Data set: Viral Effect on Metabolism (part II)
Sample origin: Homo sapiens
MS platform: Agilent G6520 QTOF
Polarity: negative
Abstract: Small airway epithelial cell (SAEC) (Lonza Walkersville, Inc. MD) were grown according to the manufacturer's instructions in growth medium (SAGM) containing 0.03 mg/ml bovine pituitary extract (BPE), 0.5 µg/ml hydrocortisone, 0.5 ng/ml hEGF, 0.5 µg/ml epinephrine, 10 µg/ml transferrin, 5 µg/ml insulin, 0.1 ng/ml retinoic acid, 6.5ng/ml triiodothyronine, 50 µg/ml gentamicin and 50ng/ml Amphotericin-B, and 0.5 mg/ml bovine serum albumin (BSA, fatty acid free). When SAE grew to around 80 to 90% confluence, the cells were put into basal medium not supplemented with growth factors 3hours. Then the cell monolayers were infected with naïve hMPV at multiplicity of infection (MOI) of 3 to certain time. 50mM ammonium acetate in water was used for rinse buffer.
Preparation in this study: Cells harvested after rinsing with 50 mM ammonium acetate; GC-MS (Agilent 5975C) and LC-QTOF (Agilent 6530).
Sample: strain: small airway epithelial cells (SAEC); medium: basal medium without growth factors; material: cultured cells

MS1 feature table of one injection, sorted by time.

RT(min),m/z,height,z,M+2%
0.15,235.041,2.6e3,-,-
0.16,221.028,3.7e3,-,-
0.16,235.045,3.4e3,-,-
0.18,263.102,1.6e3,-,-
0.21,196.997,1.8e3,-,-
0.23,391.087,1.3e3,-,-
0.25,352.090,1.2e3,-,-
0.28,448.267,1.3e3,-,-
0.31,183.007,1.8e3,-,-
0.31,365.264,1.5e3,-,-
0.33,280.987,2.1e3,-,-
0.38,271.022,2.2e3,1,-
0.40,339.198,1.3e3,-,-
0.43,289.118,1.3e3,-,-
0.50,365.260,1.5e3,-,-
0.51,291.099,2.1e3,-,-
0.53,248.056,2.0e3,-,-
0.53,269.248,1.8e3,-,-
0.55,397.138,1.5e3,-,-
0.56,196.996,1.3e3,-,-
0.65,254.022,1.4e3,-,-
0.66,307.013,2.0e3,-,-
0.66,235.043,1.8e3,-,-
0.68,605.998,1.3e3,-,-
0.71,448.262,1.6e3,-,-
0.71,156.950,1.5e3,-,-
0.75,344.992,1.3e3,-,-
0.75,261.126,1.2e3,-,-
0.78,369.100,1.3e3,-,-
0.80,195.043,1.2e3,-,-
0.81,271.025,2.4e3,-,-
0.83,307.012,2.1e3,-,-
0.86,263.104,1.8e3,-,-
0.88,347.013,1.3e3,-,-
0.88,339.198,1.3e3,-,-
0.90,397.135,1.4e3,-,-
0.90,372.110,1.2e3,-,-
0.93,271.024,2.4e3,-,-
0.93,156.953,1.5e3,-,-
0.96,480.968,1.3e3,-,-
